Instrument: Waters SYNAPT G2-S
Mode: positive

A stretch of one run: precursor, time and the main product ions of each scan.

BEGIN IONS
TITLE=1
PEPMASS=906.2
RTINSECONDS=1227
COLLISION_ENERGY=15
207.0 350
221.1 805
267.0 560
281.0 910
282.0 287
341.0 754
355.1 999
357.1 501
429.1 772
906.2 385
END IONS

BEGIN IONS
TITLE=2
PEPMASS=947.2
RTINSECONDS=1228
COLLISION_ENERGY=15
81.7 913
105.1 663
118.0 757
539.8 804
725.8 726
739.9 882
757.7 812
793.0 843
812.4 999
866.9 726
END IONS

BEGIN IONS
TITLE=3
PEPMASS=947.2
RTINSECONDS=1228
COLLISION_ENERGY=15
77.3 999
300.6 458
338.2 794
369.7 654
497.5 784
562.2 635
666.7 541
798.8 448
940.4 607
947.5 588
END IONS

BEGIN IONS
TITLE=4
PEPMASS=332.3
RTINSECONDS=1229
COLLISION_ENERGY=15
57.9 24
65.0 23
85.5 24
91.1 242
100.5 26
102.7 32
240.3 445
241.3 92
256.9 27
332.3 999
END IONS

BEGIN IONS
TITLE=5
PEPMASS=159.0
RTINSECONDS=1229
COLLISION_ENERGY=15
71.1 733
87.0 733
87.0 888
90.0 799
90.4 533
101.0 570
108.8 488
126.9 999
141.0 511
147.0 466
END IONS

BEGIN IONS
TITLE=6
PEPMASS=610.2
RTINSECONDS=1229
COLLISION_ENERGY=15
147.1 186
221.1 365
222.1 167
267.0 585
268.0 188
281.0 347
355.1 999
356.1 310
357.1 174
610.2 231
END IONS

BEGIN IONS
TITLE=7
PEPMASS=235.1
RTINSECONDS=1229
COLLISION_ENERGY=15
67.8 439
141.1 366
177.1 999
195.2 560
195.2 682
198.0 390
201.0 658
207.8 779
END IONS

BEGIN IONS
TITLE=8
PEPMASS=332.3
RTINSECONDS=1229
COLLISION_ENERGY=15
91.1 197
92.1 28
139.0 35
159.0 27
165.0 30
196.0 23
240.3 529
241.3 148
261.1 23
332.3 999
END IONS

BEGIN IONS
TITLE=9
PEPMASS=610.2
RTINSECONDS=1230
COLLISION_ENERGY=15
73.0 130
147.1 232
221.1 486
267.0 758
281.0 764
327.0 122
355.1 999
356.1 407
357.1 274
401.0 181
END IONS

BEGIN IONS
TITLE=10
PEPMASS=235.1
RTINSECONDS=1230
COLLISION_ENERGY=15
75.1 999
138.9 456
157.0 298
163.0 438
198.1 526
202.0 526
235.1 333
END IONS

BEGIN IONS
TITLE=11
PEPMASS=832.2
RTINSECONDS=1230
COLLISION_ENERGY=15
73.0 135
87.4 97
147.1 207
221.1 318
267.0 106
281.0 641
341.0 250
355.1 999
356.1 341
431.1 101
END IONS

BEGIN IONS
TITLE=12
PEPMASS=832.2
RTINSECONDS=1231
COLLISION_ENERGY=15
147.1 233
221.1 375
267.0 455
281.0 861
282.0 325
327.0 251
341.0 273
355.1 999
356.1 516
832.2 453
END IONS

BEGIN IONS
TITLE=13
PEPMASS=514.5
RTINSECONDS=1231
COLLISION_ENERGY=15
56.9 103
134.6 114
223.7 106
227.3 132
240.3 401
244.8 117
273.4 126
310.4 127
422.5 315
514.5 999
END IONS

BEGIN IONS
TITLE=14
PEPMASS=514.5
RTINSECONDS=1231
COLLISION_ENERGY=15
226.2 71
240.3 117
296.4 66
303.3 117
356.8 103
422.5 760
423.5 200
433.0 85
514.3 120
514.5 999
END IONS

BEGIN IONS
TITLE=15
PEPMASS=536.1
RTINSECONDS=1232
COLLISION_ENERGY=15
112.6 232
147.1 575
207.0 218
281.0 999
282.0 344
320.4 190
327.0 223
328.0 186
341.0 241
500.1 204
END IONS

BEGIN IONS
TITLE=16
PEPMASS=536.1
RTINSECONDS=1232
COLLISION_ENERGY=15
147.1 193
207.0 151
221.1 212
277.7 119
281.0 999
327.0 296
328.0 203
342.0 140
415.0 183
417.0 158
END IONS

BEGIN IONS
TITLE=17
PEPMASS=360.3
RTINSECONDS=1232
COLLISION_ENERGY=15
55.7 97
89.9 92
91.1 108
98.4 99
236.8 113
249.8 105
268.3 260
333.6 121
342.6 131
360.3 999
END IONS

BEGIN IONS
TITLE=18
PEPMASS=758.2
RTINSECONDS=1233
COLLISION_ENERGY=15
147.1 189
207.0 139
221.1 163
281.0 999
282.0 185
283.0 177
327.0 133
341.0 362
355.1 172
758.2 211
END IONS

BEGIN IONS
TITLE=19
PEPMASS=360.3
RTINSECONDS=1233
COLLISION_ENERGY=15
91.1 240
175.9 66
225.8 63
260.8 120
268.3 492
269.3 57
269.3 69
319.1 47
360.3 222
360.3 999
END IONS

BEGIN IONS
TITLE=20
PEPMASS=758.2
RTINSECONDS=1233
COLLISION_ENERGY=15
147.1 163
221.1 301
281.0 999
282.0 299
283.0 202
341.0 472
355.1 173
415.0 239
429.1 138
758.2 134
END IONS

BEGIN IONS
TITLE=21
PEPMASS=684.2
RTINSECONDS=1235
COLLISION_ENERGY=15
147.1 290
207.0 341
221.1 360
267.0 315
281.0 210
341.0 999
342.0 256
355.1 398
429.1 511
684.2 264
END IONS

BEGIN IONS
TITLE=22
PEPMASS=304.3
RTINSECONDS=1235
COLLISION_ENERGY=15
55.2 66
91.1 257
212.2 380
213.2 230
246.6 50
263.1 97
274.0 128
279.2 85
302.3 62
304.3 999
END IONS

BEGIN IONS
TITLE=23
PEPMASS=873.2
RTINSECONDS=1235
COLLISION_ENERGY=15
150.3 694
312.5 893
322.3 999
369.7 623
419.5 602
446.0 623
637.5 799
638.9 881
775.4 799
796.0 964
END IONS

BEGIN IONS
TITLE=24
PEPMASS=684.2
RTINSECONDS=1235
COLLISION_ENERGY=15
207.0 323
221.1 408
281.0 199
341.0 999
342.0 215
343.0 233
355.1 298
429.1 734
430.1 202
684.2 273
END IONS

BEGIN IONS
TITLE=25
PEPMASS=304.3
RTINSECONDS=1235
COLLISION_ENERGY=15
65.0 51
91.1 144
92.1 82
178.7 101
186.9 45
195.0 45
212.2 324
212.2 397
213.2 177
304.3 999
END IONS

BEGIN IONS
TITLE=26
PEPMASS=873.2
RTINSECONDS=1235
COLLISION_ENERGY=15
285.0 868
327.5 809
342.0 571
365.5 511
395.0 464
419.5 666
448.0 999
503.5 500
574.6 571
658.0 500
END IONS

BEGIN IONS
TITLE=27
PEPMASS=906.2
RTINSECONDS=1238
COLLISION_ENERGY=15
221.1 332
221.1 419
267.0 362
281.0 497
341.0 427
341.0 693
355.1 999
356.1 577
429.1 719
906.2 397
END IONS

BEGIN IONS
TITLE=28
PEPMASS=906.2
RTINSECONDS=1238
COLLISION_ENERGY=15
147.1 218
207.0 294
221.1 635
267.0 364
281.0 586
341.0 654
355.1 741
355.1 419
429.1 999
430.1 217
END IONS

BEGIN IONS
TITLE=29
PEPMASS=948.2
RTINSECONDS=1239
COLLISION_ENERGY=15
62.4 727
88.2 639
103.2 654
144.8 668
499.8 713
546.8 705
651.5 698
791.6 632
873.4 999
919.9 816
END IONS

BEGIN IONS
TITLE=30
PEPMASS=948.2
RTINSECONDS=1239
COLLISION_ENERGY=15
66.0 999
226.4 788
255.2 628
405.4 681
452.9 748
505.3 921
640.6 695
768.1 828
913.4 628
915.2 681
END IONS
